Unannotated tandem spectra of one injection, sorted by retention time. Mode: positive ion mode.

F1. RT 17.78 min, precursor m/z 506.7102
210.8340|3  212.1471|3  226.7722|10  226.9234|3  266.1261|11  268.2152|100  269.1941|17  285.0840|3  340.9775|9  342.0844|12  342.8997|6  344.0386|13  352.3012|2  379.4254|5  380.2410|5  381.9669|6  394.0218|8  423.9798|13  425.0950|10  425.4658|4  425.7032|7  435.4314|6  444.2423|2  446.0530|7  450.3343|12  460.7744|4  461.0096|7  480.3980|6  483.8952|2  486.7086|3  500.4290|5

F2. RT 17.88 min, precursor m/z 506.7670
168.9276|7  226.7433|8  250.9233|2  266.0709|6  266.2446|4  268.1562|100  269.1605|82  270.2095|14  313.6786|2  315.2760|5  324.1782|15  341.8900|28  353.3978|4  382.1160|2  411.0533|9  423.9458|24  424.7722|16  425.8664|19  436.3009|20  440.7726|13  447.3358|7  464.4609|6  478.3663|4  478.7981|3  485.5851|7

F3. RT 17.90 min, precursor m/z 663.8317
315.9592|3  328.0846|3  331.9737|8  333.0226|3  334.0690|6  435.4278|4  459.1169|10  464.2401|4  477.9910|8  495.0551|25  496.0479|9  496.2361|8  528.1462|3  536.3429|12  543.2407|3  551.1359|71  551.9916|6  552.2399|20  552.7713|9  569.7722|7  579.8658|9  580.9691|13  586.0582|3  588.0220|6  603.1154|9  606.1789|8  606.5692|4  607.3242|100  608.1621|25  608.3594|7  617.4710|7  634.7092|11  641.1511|3  644.2405|3  645.0214|3  646.5531|4

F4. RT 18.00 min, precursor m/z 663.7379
238.9282|8  311.1150|6  330.9632|3  333.9136|9  335.0312|11  335.9593|7  381.4013|9  382.0529|4  475.7456|4  495.1111|33  536.4902|4  543.3037|13  544.4298|4  545.3025|6  551.1525|98  552.1705|24  552.8337|5  564.0533|4  581.0309|25  581.8969|17  587.5992|3  597.9005|3  598.2441|4  600.6467|11  606.9612|14  607.3146|100  607.6223|11  608.2926|28  615.0870|8  615.7718|5  633.0261|3  641.0554|26  642.1208|10  643.2094|7  646.0211|4  647.3649|3

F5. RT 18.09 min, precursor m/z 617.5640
223.8969|4  318.2723|6  331.8341|3  333.0079|8  333.9417|20  334.9286|4  364.2406|3  385.7718|3  452.7723|4  462.0534|3  524.0428|6  527.0216|3  530.0326|3  533.2429|7  533.6578|29  534.6118|3  535.1793|7  535.6316|100  536.6313|18  544.1145|4  553.8323|3  554.0403|6  554.1996|5  555.1799|8  556.0890|3  556.5682|3  556.8978|4  557.2231|3  558.4761|5  559.7405|4  562.7029|6  563.1500|3  564.3136|5  596.7415|3  597.9280|5  600.2406|3

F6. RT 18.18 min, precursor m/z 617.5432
221.7717|3  293.2405|4  332.9813|6  333.9912|24  334.8862|7  335.9993|12  337.0353|7  339.0842|3  462.2407|4  470.2407|5  472.2018|3  501.1472|5  503.0972|4  533.6948|23  534.6507|3  534.8600|3  535.6133|100  536.6062|18  541.1474|3  552.0411|10  552.9183|8  553.6191|5  554.1525|8  554.8326|4  555.1449|4  555.5574|7  555.8004|6  557.1391|14  557.8958|17  558.6717|4  559.2875|4  569.0220|8  571.8670|4  589.2406|4  597.0841|3  600.0540|5

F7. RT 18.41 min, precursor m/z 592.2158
201.8032|24  205.9537|10  251.8968|11  281.3317|3  288.9278|13  291.9903|14  305.8027|7  308.1471|18  308.8302|2  309.9702|9  315.9911|8  327.9955|3  332.1103|22  333.9104|83  334.0967|24  335.0074|36  336.0026|100  356.1774|7  356.8190|11  411.0674|21  485.7105|30  490.8324|6  491.4305|4  493.9724|3  509.9883|3  520.2093|7  532.0227|20  543.9908|12  544.8346|13  546.6534|11  548.8348|7  561.7094|10  562.2775|2  563.2100|7  564.2719|15  575.3964|8

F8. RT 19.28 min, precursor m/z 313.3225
108.9616|57  111.1466|38  117.0520|12  124.0625|2  125.0174|9  137.0841|44  181.9280|35  219.1471|54  223.0822|19  239.0217|48  239.9905|100  256.9724|94

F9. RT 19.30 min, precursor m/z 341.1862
109.1276|48  110.9890|45  123.1377|54  135.0531|100  139.0481|9  165.1461|22  167.0219|44  171.0832|10  284.9590|20  285.3064|28

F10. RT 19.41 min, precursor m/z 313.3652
103.0212|13  109.0600|60  123.0898|100  135.1111|36  136.9489|4  139.0841|24  152.9904|34  240.1467|28  257.0469|2  257.2721|20  258.1461|21  276.2108|39

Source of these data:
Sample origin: Fungi
MS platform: amaZon X
Study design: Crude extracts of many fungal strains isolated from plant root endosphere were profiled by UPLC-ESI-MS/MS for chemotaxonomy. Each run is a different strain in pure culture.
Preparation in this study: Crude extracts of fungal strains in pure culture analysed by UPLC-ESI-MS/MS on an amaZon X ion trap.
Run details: setting: root endosphere isolate; method: UPLC-ESI-MS/MS, amaZon X; material: crude extract of pure fungal culture
Data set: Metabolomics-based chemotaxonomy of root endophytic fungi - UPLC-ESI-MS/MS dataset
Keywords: Endophytes, Fungi
Repository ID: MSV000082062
